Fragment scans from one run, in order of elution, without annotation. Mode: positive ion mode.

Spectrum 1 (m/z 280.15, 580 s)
faint: 252.044, 247.027, 244.153, 234.956, 222.194, 217.060, 215.860, 179.864, 176.845, 147.081 | moderate: 245.091, 237.965, 234.064, 220.004, 211.933 | intense: 262.922, 262.026, 247.921

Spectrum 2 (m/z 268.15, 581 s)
faint: 253.073, 240.096, 238.979, 236.100, 233.043, 232.221, 226.158, 224.980, 223.990, 208.001, 192.053, 191.041, 181.882 | moderate: 250.880, 209.833, 205.008 | intense: 250.007

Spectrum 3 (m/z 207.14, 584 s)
faint: 191.966, 179.001, 174.931, 170.902, 149.071, 145.021, 137.133, 130.960, 129.029, 88.970, 71.937 | moderate: 165.022, 160.929, 150.860, 147.028, 132.926 | intense: 188.924

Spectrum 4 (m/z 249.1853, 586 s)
faint: 213.163, 187.148, 185.132, 171.116, 145.101, 131.085, 107.085 | moderate: 207.138, 191.143, 189.164, 189.127, 175.112, 173.132, 147.117, 133.101, 119.085 | intense: 231.174, 161.096

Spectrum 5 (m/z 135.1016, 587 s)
faint: 54.917 | moderate: 102.950, 88.881, 72.995 | intense: 116.861, 107.056

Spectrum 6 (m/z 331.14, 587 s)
faint: 303.217, 302.692, 299.037, 296.207, 288.994, 273.073, 271.083, 270.244, 267.101, 259.089, 253.042, 244.982, 217.066, 174.886 | moderate: 314.078, 294.957, 284.977 | intense: 312.984

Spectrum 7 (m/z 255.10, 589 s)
faint: 240.111, 237.998, 227.041, 181.212 | moderate: 223.021, 198.976, 194.989 | intense: 236.928, 208.927

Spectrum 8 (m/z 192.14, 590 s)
faint: 163.968, 159.946, 149.914, 145.915, 116.006, 107.929 | moderate: 174.974, 156.070, 118.867 | intense: 173.944

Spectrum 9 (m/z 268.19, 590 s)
faint: 253.060, 241.134, 240.011, 223.966, 222.100, 212.097, 209.916, 207.956, 204.897, 197.088, 134.011 | moderate: 250.977, 238.035, 235.881, 233.007, 226.072 | intense: 249.955

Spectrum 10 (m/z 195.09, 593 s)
faint: 178.089, 164.971, 152.114, 150.969, 124.930, 123.103, 120.925, 109.036 | moderate: 166.993, 162.932, 152.931, 148.933, 138.871, 135.020, 133.112, 88.907 | intense: 177.005, 137.972

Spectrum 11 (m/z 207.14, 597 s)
faint: 136.918, 135.016, 123.017, 71.959 | moderate: 178.954, 176.991, 160.964, 148.977, 146.949, 145.014, 133.035, 129.056, 107.018, 88.914 | intense: 188.917, 164.927, 158.897, 151.035

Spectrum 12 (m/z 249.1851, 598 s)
faint: 249.184, 213.163, 207.138, 205.159, 171.116, 145.101, 131.085 | moderate: 191.143, 189.164, 189.127, 187.148, 175.112, 173.132, 147.117, 133.101, 119.085 | intense: 231.174, 161.096

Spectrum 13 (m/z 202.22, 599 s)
faint: 174.013, 172.933, 169.859, 160.016, 159.045, 156.019, 101.920, 85.028 | moderate: 185.036, 145.922 | intense: 184.025

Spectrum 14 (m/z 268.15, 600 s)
faint: 253.060, 239.933, 226.046, 222.040, 218.167, 212.205, 208.030, 205.064, 190.849, 189.132, 124.832, 115.971 | moderate: 238.125, 236.051, 232.946, 224.059 | intense: 250.940, 249.982

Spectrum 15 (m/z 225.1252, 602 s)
faint: 210.008, 169.006, 164.958, 163.102, 151.004, 146.922, 140.882, 133.022, 104.883 | moderate: 207.910, 197.004, 193.010, 189.007, 182.994, 181.002, 178.888, 123.052 | intense: 206.995

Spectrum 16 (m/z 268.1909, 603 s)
faint: 253.132, 239.939, 237.237, 235.912, 232.061, 226.164, 224.129, 211.958, 209.756, 204.918, 116.000 | moderate: 238.173, 232.990, 222.023 | intense: 250.930, 250.046

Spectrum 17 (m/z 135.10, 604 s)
moderate: 105.091, 103.000, 88.930, 78.957 | intense: 125.038, 106.975, 89.921

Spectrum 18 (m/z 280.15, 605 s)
faint: 252.072, 245.075, 238.133, 237.084, 233.948, 219.938, 211.996, 205.845, 194.953 | moderate: 262.917, 262.001 | intense: 247.970, 201.891, 200.883

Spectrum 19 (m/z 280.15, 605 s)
moderate: 258.214, 253.203, 201.043, 178.970, 167.968, 160.111, 77.067, 66.894, 59.918, 59.031 | intense: 248.078, 202.050

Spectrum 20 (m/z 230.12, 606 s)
faint: 197.918, 195.009, 173.991, 145.913, 118.992, 117.081, 99.883 | moderate: 212.934, 184.980, 85.894 | intense: 212.036, 187.871, 144.937

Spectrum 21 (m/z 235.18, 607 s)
faint: 218.118, 206.983, 203.053, 199.009, 177.057, 161.062, 157.006, 145.875, 133.117, 86.013 | moderate: 190.969, 187.903, 174.965, 146.946 | intense: 216.999, 192.899, 188.911, 178.992

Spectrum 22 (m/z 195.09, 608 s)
faint: 162.927, 158.905, 151.078, 132.932, 121.102, 109.004, 106.929, 98.950 | moderate: 167.057, 152.881, 148.958, 138.948, 137.899, 134.970, 88.959 | intense: 176.966

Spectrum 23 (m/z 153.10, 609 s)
faint: 138.956, 112.039, 108.956, 82.946, 82.071, 81.019, 79.068, 70.973 | moderate: 135.899, 111.013, 106.955, 94.983, 84.043 | intense: 135.032, 124.959, 120.946

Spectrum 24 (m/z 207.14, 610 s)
faint: 174.969, 136.906, 129.051, 123.022, 120.922 | moderate: 179.029, 176.912, 160.981, 158.960, 149.036, 147.020, 144.961, 135.047, 132.974, 88.984 | intense: 188.952, 165.011, 150.922

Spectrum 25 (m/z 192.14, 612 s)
faint: 174.820, 164.017, 159.816 | moderate: 155.987, 135.912, 118.911 | intense: 174.026

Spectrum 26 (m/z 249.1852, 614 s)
faint: 213.035, 207.034, 205.116, 192.979, 173.030, 170.914 | moderate: 190.999, 189.016, 166.950 | intense: 231.034

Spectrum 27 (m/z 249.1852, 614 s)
moderate: 249.184, 213.164, 191.143, 189.128, 175.112, 173.132, 171.118, 135.116, 121.101, 119.085, 107.085 | intense: 231.174, 189.164, 171.103, 161.132, 161.096, 147.117, 133.101

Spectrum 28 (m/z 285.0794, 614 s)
faint: 267.934, 249.037, 243.018, 239.057, 221.042, 213.045, 186.849, 166.986, 160.893, 124.833 | moderate: 267.033, 227.912, 222.921, 222.030, 192.997, 181.820, 153.873 | intense: 256.898

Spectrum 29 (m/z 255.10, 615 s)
faint: 227.083, 225.066, 212.833, 211.107, 210.003, 198.054, 185.010, 176.934, 104.902 | moderate: 238.029, 222.984, 199.041, 195.047 | intense: 237.068, 208.926

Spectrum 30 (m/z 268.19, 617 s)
faint: 253.044, 240.777, 238.147, 235.946, 231.954, 222.903, 211.889, 210.960, 197.127, 187.949, 115.939 | moderate: 240.004, 233.136, 224.033, 221.876, 208.025 | intense: 250.951, 249.896

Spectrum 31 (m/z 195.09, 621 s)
faint: 158.986, 152.942, 139.122, 137.024, 136.007, 124.960, 120.944, 110.947, 96.978, 81.022 | moderate: 167.009, 162.954, 137.944, 134.927, 132.995, 88.933 | intense: 176.937, 148.941

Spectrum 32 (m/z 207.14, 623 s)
faint: 192.033, 136.947, 118.993, 109.125, 95.008 | moderate: 178.996, 165.077, 161.085, 148.938, 147.069, 145.038, 132.954, 122.960, 88.897, 71.993 | intense: 189.002, 174.868, 150.970

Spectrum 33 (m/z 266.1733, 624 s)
faint: 240.056, 237.009, 236.184, 232.040, 226.046, 222.141, 210.058, 207.922, 205.167, 204.075, 197.955, 190.990, 180.032, 146.990 | moderate: 251.081, 233.115 | intense: 250.001

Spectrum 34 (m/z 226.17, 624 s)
faint: 198.039, 183.904, 100.970, 100.003 | moderate: 180.047, 170.042, 90.862 | intense: 208.024, 180.913, 147.901

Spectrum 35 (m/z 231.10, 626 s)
faint: 202.975, 199.042, 187.037, 170.938, 160.932, 144.867, 138.052, 122.947, 118.921, 97.894 | moderate: 188.922, 185.976, 174.994, 145.924 | intense: 213.902, 213.010, 184.916, 138.887

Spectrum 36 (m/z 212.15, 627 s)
faint: 197.121, 185.119, 182.998, 175.992, 167.022, 161.908, 151.994, 141.900, 139.963, 138.995, 127.025, 105.921 | moderate: 183.966, 179.873, 126.028 | intense: 194.908, 193.988, 169.964

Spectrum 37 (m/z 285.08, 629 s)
faint: 248.975, 239.055, 225.215, 221.080, 210.972, 192.955, 160.970, 104.890 | moderate: 253.109, 243.032, 228.108, 221.983, 213.043, 181.966, 153.871 | intense: 266.992, 256.910, 222.800

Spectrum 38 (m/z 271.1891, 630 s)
faint: 256.165, 240.940, 229.020, 215.096, 211.158, 203.124, 198.960, 197.128, 185.128, 170.981, 150.909 | moderate: 257.956, 244.953, 231.000, 227.072, 167.025 | intense: 254.985, 212.946

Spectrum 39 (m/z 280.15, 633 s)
faint: 219.105, 189.127, 188.774, 171.104, 161.206, 159.069, 121.026, 74.066, 57.953 | moderate: 247.075, 172.106 | intense: 248.078

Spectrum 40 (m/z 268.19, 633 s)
faint: 240.076, 235.818, 232.059, 225.929, 222.096, 209.240, 199.940, 190.983, 189.167, 144.940 | moderate: 250.927, 232.909, 224.234 | intense: 250.067

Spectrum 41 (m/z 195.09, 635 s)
faint: 177.930, 153.023, 151.052, 137.036, 124.862, 122.974, 107.022, 96.943, 81.063 | moderate: 167.018, 163.023, 159.039, 134.960, 132.998, 89.020 | intense: 176.934, 148.943, 137.927

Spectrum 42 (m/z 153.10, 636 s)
faint: 137.917, 108.872, 107.082, 68.954 | moderate: 138.854, 111.007, 97.010, 94.871 | intense: 135.963, 135.069, 125.002, 120.909

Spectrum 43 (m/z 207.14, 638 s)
faint: 162.932, 137.001, 123.018, 120.950, 119.034, 110.887, 108.940, 71.912 | moderate: 179.011, 174.819, 165.005, 160.934, 148.980, 147.016, 145.051, 133.043 | intense: 188.976, 150.926

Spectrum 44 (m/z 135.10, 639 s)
faint: 93.000, 89.083, 59.000 | moderate: 70.998 | intense: 107.056

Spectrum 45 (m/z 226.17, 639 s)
faint: 210.994, 198.148, 193.920, 192.813, 180.001, 142.027 | moderate: 208.905, 140.923 | intense: 207.983, 183.971, 180.936, 169.941, 147.925, 90.871

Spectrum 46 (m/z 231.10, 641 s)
faint: 203.064, 194.924, 185.897, 171.022, 162.971, 154.931, 119.947, 117.907 | moderate: 213.978, 189.025, 186.948, 146.028, 138.947, 137.946, 98.921, 97.962 | intense: 212.936, 184.959

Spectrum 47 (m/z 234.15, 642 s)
faint: 206.016, 192.066 | moderate: 216.014, 177.941 | intense: 216.954, 187.987

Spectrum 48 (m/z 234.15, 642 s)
faint: 186.794, 168.963, 158.104, 158.073, 156.089, 150.178, 119.151, 118.918, 102.995, 86.953, 72.951, 66.078 | moderate: 173.091, 157.096 | intense: 188.115

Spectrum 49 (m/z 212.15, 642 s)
faint: 197.027, 184.947, 177.046, 168.056, 142.050, 127.999, 108.992, 94.044, 82.891 | moderate: 184.045, 180.030, 165.951, 163.010, 125.949 | intense: 194.982, 194.032, 169.899

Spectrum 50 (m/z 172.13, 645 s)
faint: 137.068, 113.878, 95.065, 87.949, 72.066, 69.930 | moderate: 144.082, 129.882, 126.916, 126.008, 115.999, 113.120, 112.037, 89.916, 88.936 | intense: 154.904, 153.906, 127.935

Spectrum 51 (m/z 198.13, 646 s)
faint: 170.005, 150.937, 138.944, 137.970, 121.984 | moderate: 182.966, 180.954, 165.871, 164.950, 162.026, 155.915, 152.016, 123.972, 113.980, 97.060 | intense: 179.911, 125.008, 115.979

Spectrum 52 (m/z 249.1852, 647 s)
faint: 213.000, 206.994, 205.006, 160.973, 147.065, 132.928, 118.907 | moderate: 203.005, 192.948, 191.006, 189.010, 186.967, 173.024, 166.957 | intense: 231.001, 175.018

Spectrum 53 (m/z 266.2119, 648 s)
faint: 253.067, 240.002, 236.984, 236.081, 224.009, 222.187, 212.117, 208.078, 206.163, 185.028, 159.043, 136.086, 121.036 | moderate: 232.927, 226.058, 115.925 | intense: 250.935, 250.062

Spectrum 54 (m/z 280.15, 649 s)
faint: 252.106, 246.825, 236.159, 233.995, 217.104, 211.902, 194.934, 142.974, 120.942 | moderate: 262.954, 262.026, 245.062, 220.014 | intense: 247.930

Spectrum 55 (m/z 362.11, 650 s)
moderate: 343.979 | intense: 315.946, 275.952

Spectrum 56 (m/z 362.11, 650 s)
faint: 344.103, 338.255, 270.161, 222.276, 130.166, 86.907 | moderate: 316.110, 276.078 | intense: 362.115

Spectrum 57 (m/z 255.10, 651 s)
faint: 239.962, 227.008, 223.015, 218.985, 211.033, 197.880, 180.928, 177.089, 158.901 | moderate: 237.970, 213.100, 209.124, 199.068, 194.981 | intense: 236.973

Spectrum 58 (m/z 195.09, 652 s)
faint: 152.930, 151.015, 139.001, 132.873, 125.058, 106.990 | moderate: 167.022, 162.983, 159.041, 138.015, 134.986, 88.925 | intense: 176.965, 148.973

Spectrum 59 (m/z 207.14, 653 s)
faint: 176.987, 162.900, 136.892, 118.959 | moderate: 192.123, 190.834, 179.070, 174.966, 165.058, 161.006, 148.976, 147.038, 144.883, 88.972, 71.965 | intense: 188.979, 150.892, 132.958

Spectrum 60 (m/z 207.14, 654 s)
faint: 61.904, 50.932 | moderate: 167.168, 152.969, 151.025, 124.067 | intense: 191.001

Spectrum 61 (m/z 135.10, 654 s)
moderate: 125.001, 102.965, 93.046, 90.967 | intense: 106.880

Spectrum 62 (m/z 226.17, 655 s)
faint: 211.984, 198.012, 193.881, 191.001, 180.042, 166.047, 157.027, 90.925 | moderate: 210.931, 209.935, 207.917, 181.033, 152.031, 147.958, 141.972 | intense: 209.069, 184.020, 169.900

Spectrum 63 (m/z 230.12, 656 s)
faint: 202.091, 156.926, 119.006 | moderate: 212.928, 194.925, 187.932, 184.934, 183.990, 174.010, 137.888, 126.059, 124.016, 117.024, 97.964, 85.917 | intense: 211.984, 170.985, 144.947

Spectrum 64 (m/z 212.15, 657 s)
faint: 197.177, 184.070, 176.079, 165.936, 163.047, 155.155, 152.041, 134.022, 125.951 | moderate: 195.050, 180.049 | intense: 193.982, 169.931

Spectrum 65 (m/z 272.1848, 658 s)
faint: 257.989, 237.184, 217.024, 203.080, 199.973, 199.038, 156.999, 149.012 | moderate: 245.004, 229.022, 227.122, 214.972, 212.996, 211.178, 188.972, 185.005, 166.963 | intense: 254.958

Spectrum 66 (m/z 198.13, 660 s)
faint: 181.060, 162.025, 156.075, 150.842, 137.922, 135.880, 127.969, 125.918, 115.960, 82.991 | moderate: 182.884, 170.011, 166.006, 142.050, 124.998, 123.990, 113.955 | intense: 179.926

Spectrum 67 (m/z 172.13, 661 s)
faint: 157.033, 137.008, 129.842, 116.082, 111.977, 98.951, 71.961, 70.983, 68.931 | moderate: 143.989, 128.009, 126.902, 125.907, 89.910 | intense: 154.932, 153.935, 88.893

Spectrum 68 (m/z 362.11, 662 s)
moderate: 343.966 | intense: 315.974, 276.006

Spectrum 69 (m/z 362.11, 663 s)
faint: 302.337, 250.011, 243.174, 217.100, 198.889, 183.971, 167.942, 68.052, 63.029, 63.011, 61.898 | moderate: 344.105 | intense: 316.110, 276.079

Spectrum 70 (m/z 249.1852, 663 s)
faint: 213.087, 206.980, 191.108, 186.950, 172.953, 166.984, 132.944 | moderate: 202.971, 192.973, 188.975, 174.963 | intense: 231.006

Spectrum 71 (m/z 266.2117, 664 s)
faint: 252.984, 237.922, 232.254, 204.152, 189.961, 154.153, 143.177, 116.944, 116.064 | moderate: 240.906, 240.035, 236.090, 222.012, 191.101, 183.916 | intense: 250.996, 250.095, 233.044

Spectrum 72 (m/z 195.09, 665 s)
faint: 158.844, 152.951, 139.063, 137.023, 127.041, 120.941, 110.945, 106.923, 92.947 | moderate: 167.123, 162.962, 151.114, 148.975, 137.863, 134.951, 133.060, 88.877 | intense: 176.941

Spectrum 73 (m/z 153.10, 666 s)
faint: 138.086, 110.880, 106.875, 84.026 | moderate: 135.954, 124.975, 109.070, 95.085 | intense: 134.929, 120.874

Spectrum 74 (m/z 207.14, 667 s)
faint: 192.047, 179.109, 174.925, 149.012, 139.020, 119.022, 116.974, 72.961 | moderate: 176.920, 164.875, 160.900, 147.057, 144.995, 132.918, 88.972 | intense: 190.831, 188.960, 150.898

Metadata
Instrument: LTQ Orbitrap XL
Study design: Non-target screening of polar organic contaminants in Swiss wastewater effluent using high resolution MS/MS.
Preparation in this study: LC-HRMS/MS on LTQ Orbitrap XL, positive electrospray ionization mode.
Material: wastewater effluent
Method: positive mode, LTQ Orbitrap XL
Data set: Characterising Swiss Wastewater with HR-MS/MS 2014
